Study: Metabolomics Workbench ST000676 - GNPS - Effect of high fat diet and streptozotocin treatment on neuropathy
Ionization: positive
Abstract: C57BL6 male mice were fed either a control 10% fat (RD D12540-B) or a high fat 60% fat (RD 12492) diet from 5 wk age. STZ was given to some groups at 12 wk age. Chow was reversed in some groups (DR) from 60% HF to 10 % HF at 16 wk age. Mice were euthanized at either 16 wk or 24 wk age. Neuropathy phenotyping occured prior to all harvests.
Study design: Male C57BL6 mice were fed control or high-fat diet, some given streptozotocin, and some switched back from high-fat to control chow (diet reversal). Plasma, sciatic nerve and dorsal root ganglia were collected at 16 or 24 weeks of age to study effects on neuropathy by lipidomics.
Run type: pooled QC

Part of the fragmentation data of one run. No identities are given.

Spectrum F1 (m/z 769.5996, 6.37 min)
{"ms2": [[579.533, 13], [580.539, 100], [752.555, 7]]}

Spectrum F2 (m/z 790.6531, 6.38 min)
{"ms2": [[265.252, 3], [339.290, 4], [341.305, 3], [352.284, 6], [603.623, 3], [605.548, 100], [607.163, 4], [607.533, 17], [649.517, 22]]}

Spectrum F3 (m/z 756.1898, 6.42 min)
{"ms2": [[184.073, 100], [185.070, 6], [558.545, 12], [572.443, 3], [576.530, 7], [576.550, 3], [597.487, 6], [729.516, 3], [734.561, 7], [738.587, 33], [738.613, 6], [753.593, 5]]}

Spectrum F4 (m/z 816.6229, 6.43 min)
{"ms2": [[184.072, 9], [631.565, 100], [675.534, 8], [758.569, 76]]}

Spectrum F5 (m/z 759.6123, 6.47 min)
{"ms2": [[125.000, 5], [184.073, 100], [185.076, 36], [757.148, 11]]}

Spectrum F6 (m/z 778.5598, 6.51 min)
{"ms2": [[184.073, 11], [262.254, 1], [579.536, 11], [580.544, 1], [593.544, 4], [598.563, 2], [598.594, 1], [603.512, 1], [605.542, 3], [637.521, 20], [720.548, 17], [760.598, 4], [778.568, 100]]}

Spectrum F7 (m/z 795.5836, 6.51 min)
{"ms2": [[184.072, 3], [579.532, 100], [606.550, 3], [608.563, 6], [610.565, 5], [626.524, 10], [654.550, 27], [777.600, 7], [778.563, 16], [784.577, 4]]}

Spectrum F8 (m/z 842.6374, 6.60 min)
{"ms2": [[184.073, 9], [657.579, 72], [784.585, 100]]}

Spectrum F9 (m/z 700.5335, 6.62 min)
{"ms2": [[292.293, 2], [311.257, 37], [313.280, 2], [339.284, 2], [362.244, 2], [390.273, 24], [464.304, 1], [559.506, 14], [682.529, 5], [700.524, 100]]}

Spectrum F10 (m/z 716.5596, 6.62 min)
{"ms2": [[184.073, 18], [575.498, 34], [601.525, 1], [716.551, 100]]}

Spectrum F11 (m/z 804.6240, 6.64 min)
{"ms2": [[184.073, 12], [605.550, 37], [619.562, 21], [663.534, 4], [745.462, 4], [746.566, 100]]}

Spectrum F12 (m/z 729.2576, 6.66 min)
{"ms2": [[184.071, 6], [184.081, 5], [252.268, 7], [264.268, 46], [265.274, 15], [530.526, 12], [531.542, 11], [547.529, 4], [548.538, 48], [549.540, 43], [566.549, 15], [567.556, 18], [710.589, 73], [711.598, 100]]}

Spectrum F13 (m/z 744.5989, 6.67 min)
{"ms2": [[184.073, 5], [264.268, 16], [534.523, 7], [546.524, 33], [548.539, 4], [564.535, 41], [582.544, 4], [603.525, 15], [726.587, 100], [744.591, 65]]}

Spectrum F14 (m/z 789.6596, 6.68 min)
{"ms2": [[184.073, 18], [603.536, 9], [604.537, 100], [605.548, 7], [730.489, 3], [731.605, 79]]}

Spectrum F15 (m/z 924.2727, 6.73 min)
{"ms2": [[266.999, 3], [281.050, 6], [341.016, 8], [355.070, 26], [371.100, 25], [429.087, 21], [445.118, 16], [503.105, 3], [519.137, 3], [792.668, 6], [810.680, 2], [889.229, 16], [890.637, 7], [924.267, 100]]}

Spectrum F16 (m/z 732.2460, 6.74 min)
{"ms2": [[184.073, 100], [185.076, 6], [591.528, 3]]}

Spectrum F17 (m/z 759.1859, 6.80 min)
{"ms2": [[125.001, 3], [184.073, 100], [185.076, 12], [578.548, 4], [724.511, 4], [734.576, 5], [735.567, 3], [756.548, 7], [756.582, 3], [757.548, 3], [757.621, 4]]}

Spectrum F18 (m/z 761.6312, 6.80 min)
{"ms2": [[86.097, 4], [125.000, 10], [184.072, 100], [184.856, 5], [184.961, 6], [185.075, 38], [496.340, 4], [497.343, 5], [578.522, 3], [759.163, 21]]}

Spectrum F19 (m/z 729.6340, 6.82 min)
{"ms2": [[264.268, 21], [265.272, 16], [531.532, 13], [548.540, 10], [549.543, 44], [567.553, 6], [711.596, 100]]}

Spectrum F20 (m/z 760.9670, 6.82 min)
{"ms2": [[86.097, 5], [125.000, 12], [184.072, 100], [184.857, 8], [184.965, 4], [185.065, 7], [185.168, 5], [496.339, 7], [504.344, 3], [577.517, 3], [758.162, 18]]}

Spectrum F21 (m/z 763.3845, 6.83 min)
{"ms2": [[125.000, 3], [184.073, 100], [185.076, 39], [186.077, 28], [187.078, 3]]}

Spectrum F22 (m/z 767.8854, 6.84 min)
{"ms2": [[184.074, 10], [625.507, 6], [626.525, 44], [627.537, 100]]}

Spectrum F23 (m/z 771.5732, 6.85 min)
{"ms2": [[184.073, 43], [262.255, 6], [263.257, 5], [573.545, 21], [590.550, 6], [591.556, 29], [599.503, 5], [628.546, 6], [629.537, 5], [630.546, 30], [723.500, 10], [753.603, 100], [760.583, 93], [761.587, 9]]}

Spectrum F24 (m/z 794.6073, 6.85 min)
{"ms2": [[184.073, 12], [651.535, 1], [652.534, 3], [653.542, 34], [794.599, 100]]}

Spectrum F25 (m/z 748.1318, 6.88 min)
{"ms2": [[184.071, 100], [185.075, 8], [385.276, 7], [566.551, 8], [567.550, 43], [568.564, 8], [577.522, 20], [584.566, 10], [585.563, 56], [586.559, 7], [605.550, 32], [606.542, 32], [705.477, 18], [718.539, 22]]}

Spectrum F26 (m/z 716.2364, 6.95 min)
{"ms2": [[325.274, 18], [326.287, 55], [339.290, 68], [340.289, 100], [376.272, 17], [377.258, 36], [391.273, 13], [392.291, 17], [575.502, 80], [575.519, 23], [575.536, 25], [601.514, 79], [699.415, 14], [699.437, 18]]}

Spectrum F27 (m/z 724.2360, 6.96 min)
{"ms2": [[203.173, 3], [287.238, 8], [339.291, 39], [361.268, 81], [364.254, 33], [364.277, 19], [484.289, 11], [577.499, 12], [577.524, 100], [583.492, 31], [583.519, 18]]}

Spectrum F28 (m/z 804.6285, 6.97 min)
{"ms2": [[184.071, 3], [262.251, 4], [264.268, 5], [605.550, 10], [612.584, 1], [619.571, 17], [624.570, 19], [626.586, 4], [642.578, 4], [642.605, 1], [745.562, 1], [746.567, 2], [786.639, 2], [804.631, 100]]}

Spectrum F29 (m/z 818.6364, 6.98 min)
{"ms2": [[184.073, 6], [633.582, 100], [677.551, 43], [760.586, 43]]}

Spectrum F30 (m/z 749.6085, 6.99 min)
{"ms2": [[184.073, 100], [185.076, 15], [313.275, 52], [314.277, 39], [551.502, 14], [551.528, 6], [552.508, 92], [570.513, 24], [604.541, 9], [606.551, 11], [607.561, 6], [608.547, 17], [732.580, 6], [732.624, 6]]}
